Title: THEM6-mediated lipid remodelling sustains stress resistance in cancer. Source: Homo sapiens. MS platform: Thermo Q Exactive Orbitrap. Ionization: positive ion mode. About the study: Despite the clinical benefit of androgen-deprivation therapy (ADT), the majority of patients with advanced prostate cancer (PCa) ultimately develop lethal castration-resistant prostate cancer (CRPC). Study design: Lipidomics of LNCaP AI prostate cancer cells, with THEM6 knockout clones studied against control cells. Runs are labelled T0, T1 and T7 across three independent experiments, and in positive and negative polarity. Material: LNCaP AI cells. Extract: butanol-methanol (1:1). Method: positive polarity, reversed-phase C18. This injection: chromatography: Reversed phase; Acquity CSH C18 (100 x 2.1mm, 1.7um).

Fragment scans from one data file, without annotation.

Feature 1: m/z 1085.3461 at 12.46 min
m/z 237.079:1000,238.081:243,887.837:46,1001.540:44,568.446:41,488.285:37,855.048:36,248.963:34,303.826:33.

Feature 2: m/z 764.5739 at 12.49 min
m/z 102.128:1000,510.767:69,87.891:65,225.639:64,69.829:59,237.613:58,101.238:57,128.221:57,96.569:56,101.141:53,95.175:52.

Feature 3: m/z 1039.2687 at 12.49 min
m/z 359.029:1000,632.396:765,727.167:758,408.461:729,149.044:727,464.186:725,622.537:676,540.788:669,344.345:643,205.883:631,258.246:629.

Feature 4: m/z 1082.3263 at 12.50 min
m/z 615.870:1000,470.922:990,201.123:872,445.686:792,104.103:698.

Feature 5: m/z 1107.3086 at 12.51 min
m/z 700.831:1000,898.096:1000,842.825:832,618.567:819,131.009:768,193.036:733,156.966:689.

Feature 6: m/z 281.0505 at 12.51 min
m/z 281.051:1000,239.095:507,221.084:197,265.018:65,150.026:48,73.046:27,267.000:25,222.846:18,149.023:18,208.008:16,96.007:15,86.923:13.

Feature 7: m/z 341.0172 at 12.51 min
m/z 299.062:1000,73.047:458,341.016:292,281.051:231,91.057:214,324.986:179,283.029:11.

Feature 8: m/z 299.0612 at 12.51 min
m/z 299.062:1000,281.051:197,130.938:16,114.071:14,73.911:14,86.905:13.

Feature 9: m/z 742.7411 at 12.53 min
m/z 528.777:1000,546.790:737,510.765:390,426.827:113,59.049:91,371.667:73,295.229:72,152.974:67,54.047:58.

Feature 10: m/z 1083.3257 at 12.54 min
m/z 532.416:1000,226.908:973,199.927:952,223.740:896,302.990:877,159.945:816.

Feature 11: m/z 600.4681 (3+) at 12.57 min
m/z 404.847:1000,415.253:322,386.836:306,133.086:184,177.112:131,284.889:90,600.475:41,164.930:39,1613.157:35,502.825:35,1574.191:30,1104.334:29,382.864:29,1351.705:28,327.201:28,696.971:26,611.437:25,540.918:24.

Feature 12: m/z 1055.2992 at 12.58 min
m/z 355.070:1000,299.062:707,239.095:508,356.070:465,359.029:333,221.085:275,225.043:271,300.062:262,149.045:237,429.089:235,73.047:200,415.035:155,360.028:152,285.010:149,430.089:143,281.051:139,167.056:131,240.096:127.

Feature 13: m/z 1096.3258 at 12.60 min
m/z 234.186:1000,110.015:977,216.173:921,213.055:914.

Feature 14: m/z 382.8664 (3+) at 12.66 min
m/z 284.889:1000,164.930:655,266.878:410,262.907:198,142.948:79,244.896:61,364.856:42,346.844:36,382.865:27.

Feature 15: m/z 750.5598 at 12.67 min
m/z 88.112:1000,692.481:23,138.836:22,417.507:21,629.368:20,107.995:18,55.937:15.

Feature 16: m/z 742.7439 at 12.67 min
m/z 528.776:1000,546.790:566,510.765:399,526.903:75,384.109:75,57.982:67.

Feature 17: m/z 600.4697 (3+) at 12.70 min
m/z 404.848:1000,415.253:320,386.837:247,133.086:174,284.889:96,177.112:45,502.825:42,600.466:36,840.842:32,368.825:30,382.869:27,1143.458:27,1081.133:26,484.808:24,534.625:22,306.869:21,332.097:21,221.140:19.

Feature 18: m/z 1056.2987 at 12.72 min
m/z 355.070:1000,299.061:487,239.095:398,149.045:365,357.071:323,331.284:269,285.010:268,356.070:266,359.027:258,154.167:231.

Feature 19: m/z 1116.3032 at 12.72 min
m/z 355.070:1000,299.061:794,239.096:667,357.069:303,359.028:269,225.043:231,430.092:213,356.072:210,431.086:203,705.002:187,171.922:181,429.087:179,360.029:169,304.763:166,325.789:162,98.963:161.

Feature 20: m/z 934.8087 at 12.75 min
m/z 603.536:1000,601.512:375,263.237:221,209.130:199,426.478:188,436.152:182,393.050:178,102.112:171.

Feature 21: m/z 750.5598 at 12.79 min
m/z 88.112:1000,610.636:23,126.841:23,277.181:19,116.052:18.

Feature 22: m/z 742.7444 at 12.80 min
m/z 528.779:1000,546.786:715,510.769:489,426.826:125,59.050:104,613.105:98,492.746:95,408.821:87,468.169:76,128.054:75,303.841:74,479.814:71,135.096:69,120.128:68,68.962:59.

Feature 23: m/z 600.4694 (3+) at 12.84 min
m/z 404.847:1000,415.253:345,386.838:274,133.086:159,177.112:109,502.825:93,600.470:85,284.890:47,266.877:38,164.930:31,1442.821:30,221.138:29,373.721:19,335.486:18,282.924:15,127.072:13,149.147:12,144.029:12.

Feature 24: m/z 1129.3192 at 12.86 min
m/z 355.069:1000,299.062:687,239.095:687,359.028:633,356.070:500,429.088:397,225.043:372,221.085:293,430.089:267,300.063:227,360.030:204,167.056:201,149.045:186,415.035:182,285.009:168,240.095:147,341.016:139,416.036:110.

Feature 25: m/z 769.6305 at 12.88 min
m/z 769.635:1000,665.079:123,749.215:116,547.415:116,721.344:115,155.064:106,228.802:104,217.960:95.

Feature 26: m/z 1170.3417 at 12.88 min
m/z 343.709:1000,318.675:990,136.944:963,178.034:849.

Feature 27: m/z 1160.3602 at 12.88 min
m/z 237.079:1000,238.080:229,239.077:139,311.100:55,1031.221:41,637.572:41,235.279:38,355.834:35,302.292:33,288.129:31,122.031:30.

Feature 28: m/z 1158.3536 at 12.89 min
m/z 237.079:1000,1095.266:35,184.876:31,292.245:30,84.997:27,84.990:24.

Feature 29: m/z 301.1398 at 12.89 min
m/z 301.142:1000,241.033:28,53.974:22.

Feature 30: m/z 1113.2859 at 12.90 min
m/z 800.435:1000,299.062:958,774.899:931,726.260:828,446.881:828,254.917:749,118.927:740,155.112:692,130.094:678,83.114:637.
